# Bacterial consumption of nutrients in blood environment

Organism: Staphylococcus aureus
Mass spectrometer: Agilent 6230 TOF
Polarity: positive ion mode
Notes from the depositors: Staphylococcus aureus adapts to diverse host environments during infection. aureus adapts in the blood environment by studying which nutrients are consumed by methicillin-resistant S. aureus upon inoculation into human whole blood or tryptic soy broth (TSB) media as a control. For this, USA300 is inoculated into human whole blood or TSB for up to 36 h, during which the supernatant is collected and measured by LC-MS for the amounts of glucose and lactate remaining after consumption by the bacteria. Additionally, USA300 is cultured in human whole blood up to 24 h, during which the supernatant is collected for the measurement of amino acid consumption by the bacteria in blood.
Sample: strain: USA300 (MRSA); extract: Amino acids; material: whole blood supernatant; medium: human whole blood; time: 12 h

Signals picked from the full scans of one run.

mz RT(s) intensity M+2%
381.211 1287 7.5e3 -
241.097 1288 3.2e4 -
272.099 1288 9.9e3 -
329.154 1288 7.9e3 -
327.145 1289 1.2e4 -
176.043 1289 7.8e3 -
224.107 1289 6.7e3 -
325.160 1290 8.6e3 -
216.092 1291 7.8e3 -
219.138 1291 7.3e3 -
77.509 1291 7.1e3 -
84.994 1292 1.2e4 -
104.061 1292 7.3e3 -
171.090 1293 1.8e4 -
296.160 1293 9.4e3 -
280.163 1293 9.3e3 -
315.024 1293 8.6e3 -
329.159 1293 8.4e3 -
276.086 1293 8.0e3 -
272.966 1293 7.5e3 -
69.983 1293 7.4e3 -
189.065 1295 7.8e3 -
154.073 1295 7.2e3 -
280.158 1296 1.1e4 -
159.009 1297 1.4e4 -
170.078 1298 1.4e4 -
246.122 1298 1.2e4 -
133.558 1298 8.0e3 -
264.107 1298 6.6e3 -
296.155 1299 9.3e3 -
266.109 1299 8.0e3 -
233.077 1300 1.6e4 -
200.050 1301 1.3e4 -
204.125 1301 9.9e3 -
254.120 1301 8.8e3 -
219.138 1301 6.9e3 -
278.213 1302 1.8e4 -
209.184 1302 7.4e3 -
232.151 1303 8.3e3 -
127.069 1304 3.2e4 -
235.115 1304 1.2e4 -
277.131 1304 1.1e4 -
219.057 1304 8.7e3 -
302.968 1304 7.0e3 -
213.103 1306 1.7e4 -
302.973 1306 8.8e3 -
272.103 1307 9.7e3 -
199.084 1307 9.1e3 -
249.108 1308 2.1e4 -
189.063 1309 7.3e3 -
76.036 1310 1.8e4 -
240.122 1310 9.3e3 -
113.048 1310 9.0e3 -
209.184 1310 7.7e3 -
232.105 1311 1.4e4 -
337.055 1311 1.1e4 -
213.142 1311 9.2e3 -
112.554 1312 1.2e4 -
315.023 1312 8.1e3 -
127.046 1313 3.4e4 -
351.182 1313 6.8e3 -
200.006 1314 1.4e4 -
268.126 1314 9.7e3 -
327.144 1315 1.2e4 -
280.162 1315 1.0e4 -
149.580 1316 1.3e4 -
276.087 1316 7.5e3 -
296.155 1317 8.9e3 -
182.106 1318 2.7e4 -
315.032 1318 8.2e3 -
224.106 1318 7.7e3 -
212.110 1318 6.8e3 -
273.087 1319 8.8e3 -
146.575 1319 7.0e3 -
188.060 1321 1.7e4 -
291.104 1321 1.2e4 -
280.156 1321 1.0e4 -
189.066 1321 6.5e3 -
127.047 1322 3.2e4 -
285.115 1322 1.4e4 -
323.164 1322 8.5e3 -
115.044 1323 3.3e4 -
322.183 1323 1.5e4 -
172.088 1323 1.0e4 -
240.126 1323 9.2e3 -
264.105 1324 6.6e3 -
217.046 1325 1.9e4 -
112.555 1325 1.3e4 -
277.133 1325 1.1e4 -
296.160 1325 9.8e3 -
329.158 1325 8.9e3 -
235.115 1326 1.3e4 -
200.055 1326 1.0e4 -
328.970 1326 7.0e3 -
104.063 1326 6.8e3 -
218.144 1326 6.6e3 -
248.085 1327 1.2e4 -
281.133 1327 1.1e4 -
254.118 1327 9.1e3 -
276.091 1327 7.3e3 -
